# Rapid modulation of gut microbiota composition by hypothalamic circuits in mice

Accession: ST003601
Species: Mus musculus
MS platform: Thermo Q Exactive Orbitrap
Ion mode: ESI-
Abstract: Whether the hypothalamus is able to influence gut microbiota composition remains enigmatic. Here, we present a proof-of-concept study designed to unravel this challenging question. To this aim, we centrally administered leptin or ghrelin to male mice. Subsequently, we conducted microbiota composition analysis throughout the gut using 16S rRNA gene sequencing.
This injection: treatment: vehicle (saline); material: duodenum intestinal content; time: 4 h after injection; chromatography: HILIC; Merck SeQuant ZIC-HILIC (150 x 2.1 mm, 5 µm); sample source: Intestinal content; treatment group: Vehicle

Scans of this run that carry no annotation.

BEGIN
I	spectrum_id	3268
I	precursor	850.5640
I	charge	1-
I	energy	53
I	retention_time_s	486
#mz;RA
78.9594;999
91.9938;670
850.5639;513
91.9875;290
790.5339;227
144.1629;172
701.1972;169
75.9924;167
419.8673;141
67.0046;125
END

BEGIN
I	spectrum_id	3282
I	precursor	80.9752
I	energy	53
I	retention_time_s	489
#mz;RA
63.9625;999
63.9912;661
END

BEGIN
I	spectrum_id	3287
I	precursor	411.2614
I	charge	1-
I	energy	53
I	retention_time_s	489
#mz;RA
91.9900;999
383.7746;195
411.2669;180
204.0755;162
174.1808;160
224.1845;155
266.3204;152
92.0076;148
137.9597;146
67.0346;123
65.9413;120
END

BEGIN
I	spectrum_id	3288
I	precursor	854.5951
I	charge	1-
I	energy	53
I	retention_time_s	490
#mz;RA
78.9594;999
780.6101;249
529.2905;236
144.9492;222
458.3424;202
605.2433;199
443.7256;193
101.1051;183
91.9914;181
END

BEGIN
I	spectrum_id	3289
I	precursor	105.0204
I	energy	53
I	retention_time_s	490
#mz;RA
105.0207;999
59.0140;643
91.9886;562
81.5481;400
50.6068;395
56.1127;362
75.2598;353
60.5217;341
END

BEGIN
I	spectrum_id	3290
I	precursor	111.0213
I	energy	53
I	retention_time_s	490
#mz;RA
111.0216;999
74.5766;618
97.7596;602
61.8031;580
69.3208;534
67.3517;504
59.9040;488
85.4360;469
53.3357;465
74.8108;461
53.7294;444
END

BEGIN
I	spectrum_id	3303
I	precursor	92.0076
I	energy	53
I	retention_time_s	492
#mz;RA
63.4021;999
65.0956;863
56.7451;850
END

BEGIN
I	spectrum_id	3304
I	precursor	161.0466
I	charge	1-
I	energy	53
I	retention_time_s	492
#mz;RA
91.9902;999
129.2111;655
117.5567;564
65.8693;558
51.2685;528
51.1157;511
59.3198;475
END

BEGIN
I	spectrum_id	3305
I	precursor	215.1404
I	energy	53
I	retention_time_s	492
#mz;RA
215.1407;999
91.9893;947
171.1518;382
116.0733;204
87.0521;172
END

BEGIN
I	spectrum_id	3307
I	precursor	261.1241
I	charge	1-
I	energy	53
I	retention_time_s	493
#mz;RA
91.9918;999
261.1247;555
113.0739;269
166.1803;141
108.0904;129
108.1321;128
55.0727;118
END

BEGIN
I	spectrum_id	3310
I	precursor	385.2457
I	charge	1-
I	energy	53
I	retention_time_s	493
#mz;RA
91.9926;999
385.2492;352
88.0406;168
116.0726;139
END

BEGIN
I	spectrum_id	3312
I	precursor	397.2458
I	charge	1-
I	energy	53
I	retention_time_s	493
#mz;RA
397.2463;999
91.9940;661
91.9881;648
83.0257;512
293.8560;395
137.8756;349
66.0088;284
52.0751;247
END

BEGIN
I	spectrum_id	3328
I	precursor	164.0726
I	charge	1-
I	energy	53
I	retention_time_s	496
#mz;RA
147.0465;999
164.0729;534
72.0093;383
91.9902;289
END

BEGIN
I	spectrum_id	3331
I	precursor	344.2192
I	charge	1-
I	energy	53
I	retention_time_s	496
#mz;RA
74.0251;999
91.9927;779
344.2202;628
91.9871;392
129.1041;380
147.0456;347
243.8112;310
191.9581;291
129.0260;249
END

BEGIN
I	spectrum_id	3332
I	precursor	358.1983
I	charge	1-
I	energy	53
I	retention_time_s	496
#mz;RA
358.1984;999
88.0408;406
242.1888;304
91.9911;252
176.9923;207
210.1287;204
71.0142;180
112.8722;169
END

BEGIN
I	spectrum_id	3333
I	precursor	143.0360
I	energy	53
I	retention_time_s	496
#mz;RA
91.9891;999
91.9953;393
73.9553;176
112.8496;163
END

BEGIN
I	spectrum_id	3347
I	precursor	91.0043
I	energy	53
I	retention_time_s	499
#mz;RA
85.6989;999
86.4297;983
56.7735;976
52.3880;953
59.7909;910
END

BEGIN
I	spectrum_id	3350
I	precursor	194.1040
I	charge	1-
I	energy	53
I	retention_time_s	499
#mz;RA
91.9930;999
64.8124;898
121.6202;846
60.4265;719
145.9421;705
78.1570;697
62.7935;615
END

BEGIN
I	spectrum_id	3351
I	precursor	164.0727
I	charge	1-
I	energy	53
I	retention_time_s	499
#mz;RA
148.0500;999
91.9921;483
72.0094;366
121.1459;264
END

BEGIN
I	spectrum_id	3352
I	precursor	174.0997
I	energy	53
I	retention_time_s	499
#mz;RA
156.0765;999
174.1001;675
75.0134;633
132.6777;216
157.6417;206
102.6286;200
121.3484;200
83.6663;197
52.3982;169
END

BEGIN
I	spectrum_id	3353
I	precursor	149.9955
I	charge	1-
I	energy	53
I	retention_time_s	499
#mz;RA
91.9890;999
91.9953;527
75.0415;312
84.0937;291
58.0113;228
END

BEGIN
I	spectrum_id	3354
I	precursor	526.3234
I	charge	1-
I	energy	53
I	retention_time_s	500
#mz;RA
114.0575;999
526.3259;817
186.1261;434
91.9941;409
91.9886;407
66.0350;273
187.0960;233
315.3903;219
132.0051;202
128.1564;193
159.0692;184
83.0302;183
END

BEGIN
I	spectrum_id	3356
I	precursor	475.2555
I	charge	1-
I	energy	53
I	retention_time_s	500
#mz;RA
114.0577;999
475.2575;751
91.9889;511
116.0525;393
73.9004;214
64.9497;210
73.0415;210
202.0831;203
END

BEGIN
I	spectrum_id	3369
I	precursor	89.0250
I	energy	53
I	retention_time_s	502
#mz;RA
89.0251;999
71.0140;25
87.0097;22
73.7626;16
54.5148;14
56.2864;14
51.5321;12
END

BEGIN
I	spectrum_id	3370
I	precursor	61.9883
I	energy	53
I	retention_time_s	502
#mz;RA
61.9884;999
END

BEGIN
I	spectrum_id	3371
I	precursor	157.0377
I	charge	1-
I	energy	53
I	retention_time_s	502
#mz;RA
97.0054;999
114.0322;667
91.9904;289
59.0251;252
END

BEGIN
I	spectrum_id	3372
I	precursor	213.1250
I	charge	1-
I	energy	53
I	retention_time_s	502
#mz;RA
213.1256;999
59.0884;261
195.3299;260
68.5221;254
87.2574;240
61.0957;222
60.5602;216
END

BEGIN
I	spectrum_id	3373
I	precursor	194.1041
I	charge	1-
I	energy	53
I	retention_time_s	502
#mz;RA
91.9895;999
135.7899;181
88.0807;166
139.9563;165
167.6640;155
51.1906;118
END

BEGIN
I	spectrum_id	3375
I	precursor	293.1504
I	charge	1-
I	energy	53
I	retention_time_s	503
#mz;RA
91.9919;999
147.5098;340
193.0607;323
234.4539;319
66.8509;283
130.0893;274
107.5210;261
77.7811;260
108.8072;258
83.8560;247
67.7858;242
53.8609;202
END

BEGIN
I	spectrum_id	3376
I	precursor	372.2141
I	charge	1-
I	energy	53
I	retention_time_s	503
#mz;RA
91.9934;999
91.9871;339
372.2141;268
298.7105;244
103.8899;229
END
